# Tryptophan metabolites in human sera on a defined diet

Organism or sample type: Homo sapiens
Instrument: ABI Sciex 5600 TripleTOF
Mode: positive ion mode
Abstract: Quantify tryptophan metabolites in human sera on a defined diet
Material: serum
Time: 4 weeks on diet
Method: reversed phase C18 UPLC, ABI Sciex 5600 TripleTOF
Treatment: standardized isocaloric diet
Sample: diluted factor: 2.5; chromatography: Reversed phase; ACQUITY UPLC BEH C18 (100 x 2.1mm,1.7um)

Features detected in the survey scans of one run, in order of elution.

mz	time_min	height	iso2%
86.102	4.41	1.3e2	-
355.110	4.41	1.2e2	-
96.051	4.41	1.1e2	-
94.073	4.41	1.1e2	-
104.079	4.41	1.1e2	-
157.098	4.41	1.1e2	-
98.068	4.41	1.1e2	-
139.050	4.41	1.0e2	-
200.148	4.41	1.0e2	-
182.980	4.41	9.6e1	-
208.118	4.41	9.3e1	-
167.121	4.41	9.2e1	-
142.099	4.41	8.5e1	-
277.250	4.41	7.1e1	-
143.951	4.41	5.1e1	-
195.933	4.45	6.3e2	-
235.121	4.45	6.5e1	-
182.133	4.49	7.1e2	-
160.149	4.49	5.8e2	-
125.108	4.49	3.7e2	-
97.108	4.49	1.1e2	-
141.082	4.49	7.6e1	-
227.164	4.49	6.9e1	-
384.343	4.49	6.7e1	-
142.135	4.53	4.8e2	-
125.107	4.53	3.0e2	-
243.911	4.53	5.9e1	-
95.093	4.56	5.0e2	-
141.104	4.56	5.0e2	-
158.133	4.56	4.8e2	-
138.068	4.56	9.1e1	-
170.099	4.56	8.3e1	-
148.947	4.56	8.2e1	-
85.948	4.56	7.2e1	-
137.109	4.60	3.0e2	-
155.121	4.60	2.6e2	-
171.166	4.60	1.8e2	-
172.114	4.60	1.1e2	-
226.132	4.60	6.3e1	-
123.127	4.60	4.8e1	-
190.953	4.64	4.7e2	-
205.107	4.64	3.7e2	-
341.134	4.64	2.6e2	-
125.071	4.64	2.4e2	-
128.981	4.64	2.0e2	-
229.164	4.64	1.8e2	-
167.125	4.64	1.6e2	-
235.195	4.64	1.5e2	-
255.261	4.64	1.0e2	-
202.164	4.64	1.0e2	-
178.141	4.64	8.2e1	-
214.133	4.64	7.2e1	-
158.169	4.64	5.0e1	-
177.108	4.68	7.8e2	-
144.115	4.68	3.0e2	-
107.094	4.68	2.8e2	-
193.103	4.68	2.3e2	-
212.117	4.68	2.1e2	-
94.973	4.68	2.0e2	-
135.092	4.68	1.2e2	-
56.053	4.68	9.6e1	-
185.138	4.68	8.5e1	-
98.068	4.68	5.8e1	-
242.164	4.68	5.1e1	-
88.082	4.68	4.8e1	-
124.976	4.72	7.3e2	-
113.973	4.72	5.5e2	-
371.144	4.72	5.4e2	-
143.972	4.72	5.1e2	-
97.974	4.72	4.6e2	-
335.163	4.72	4.5e2	-
100.965	4.72	3.9e2	-
126.972	4.72	3.8e2	-
149.106	4.72	3.4e2	-
137.074	4.72	3.4e2	-
117.968	4.72	3.4e2	-
465.497	4.72	3.0e2	-
116.080	4.72	2.9e2	-
108.053	4.72	2.7e2	-
145.968	4.72	2.5e2	-
236.192	4.72	2.3e2	-
177.072	4.72	2.2e2	-
98.992	4.72	2.2e2	-
109.110	4.72	1.9e2	-
113.044	4.72	1.8e2	-
112.085	4.72	1.7e2	-
86.067	4.72	1.7e2	-
118.948	4.72	1.6e2	-
143.047	4.72	1.5e2	-
369.392	4.72	1.4e2	-
228.151	4.72	1.4e2	-
144.079	4.72	1.4e2	-
73.950	4.72	1.3e2	-
201.979	4.72	1.2e2	-
109.073	4.72	1.2e2	-
153.068	4.72	1.2e2	-
104.017	4.72	1.1e2	-
225.984	4.72	1.1e2	-
135.938	4.72	9.9e1	-
108.089	4.72	9.8e1	-
127.086	4.72	9.5e1	-
100.941	4.72	9.4e1	-
127.972	4.72	8.5e1	-
155.016	4.72	7.0e1	-
145.943	4.76	6.9e2	-
77.044	4.76	6.0e2	-
241.278	4.76	3.9e2	-
203.072	4.76	3.7e2	-
85.035	4.76	3.5e2	-
120.053	4.76	3.0e2	-
157.981	4.76	2.9e2	-
279.123	4.76	2.7e2	-
234.008	4.76	2.6e2	-
152.083	4.76	1.6e2	-
196.932	4.76	5.3e1	-
111.972	4.76	5.1e1	-
81.022	4.76	4.4e1	-
208.965	4.79	5.3e2	-
220.135	4.79	5.2e2	-
171.115	4.79	3.9e2	-
239.114	4.79	3.4e2	-
156.981	4.79	3.4e2	-
383.339	4.79	2.9e2	-
165.106	4.79	2.7e2	-
125.118	4.79	2.5e2	-
168.118	4.79	2.5e2	-
220.203	4.79	2.5e2	-
121.076	4.79	2.4e2	-
179.094	4.79	2.3e2	-
167.089	4.79	2.2e2	-
149.074	4.79	2.2e2	-
142.979	4.79	2.0e2	-
151.126	4.79	1.9e2	-
193.141	4.79	1.8e2	-
154.101	4.79	1.7e2	-
154.982	4.79	1.6e2	-
367.340	4.79	1.5e2	-
136.124	4.79	1.1e2	-
144.996	4.79	1.1e2	-
163.957	4.79	1.1e2	-
133.040	4.79	1.1e2	-
275.919	4.79	1.0e2	-
392.334	4.79	9.7e1	-
122.071	4.79	9.5e1	-
164.088	4.79	9.4e1	-
125.975	4.79	9.0e1	-
258.918	4.79	8.9e1	-
95.056	4.79	7.2e1	-
159.128	4.79	7.0e1	-
245.162	4.83	3.8e2	-
83.945	4.83	4.2e1	-
213.135	4.87	3.4e2	-
235.120	4.87	8.8e1	-
188.076	4.87	8.4e1	-
130.062	4.91	3.5e2	-
126.976	4.95	3.0e2	-
155.097	4.95	1.9e2	-
358.246	4.95	1.9e2	-
101.972	4.95	1.8e2	-
113.044	4.95	1.6e2	-
220.205	4.95	1.5e2	-
300.178	4.95	1.4e2	-
113.069	4.95	1.3e2	-
160.977	4.95	1.2e2	-
218.128	4.95	1.1e2	-
112.087	4.95	9.5e1	-
151.937	4.95	7.7e1	-
148.110	4.95	7.6e1	-
162.013	4.95	6.0e1	-
222.138	4.95	5.2e1	-
169.103	4.99	6.8e2	-
123.091	4.99	4.1e2	-
151.090	4.99	4.0e2	-
137.073	4.99	2.7e2	-
172.150	4.99	2.2e2	-
95.093	4.99	1.7e2	-
64.001	4.99	8.2e1	-
209.963	4.99	5.5e1	-
72.085	4.99	5.1e1	-
371.146	5.02	5.0e2	-
186.975	5.02	4.6e2	-
139.089	5.02	4.2e2	-
353.357	5.02	3.5e2	-
236.193	5.02	3.2e2	-
137.108	5.02	2.7e2	-
465.496	5.02	2.6e2	-
141.001	5.02	2.6e2	-
267.148	5.02	2.3e2	-
139.123	5.02	1.9e2	-
279.190	5.02	1.8e2	-
167.933	5.02	1.8e2	-
130.098	5.02	1.7e2	-
193.143	5.02	1.5e2	-
108.053	5.02	1.5e2	-
182.137	5.02	1.5e2	-
182.101	5.02	1.4e2	-
148.052	5.02	1.3e2	-
223.928	5.02	1.2e2	-
87.950	5.02	1.1e2	-
223.118	5.02	1.0e2	-
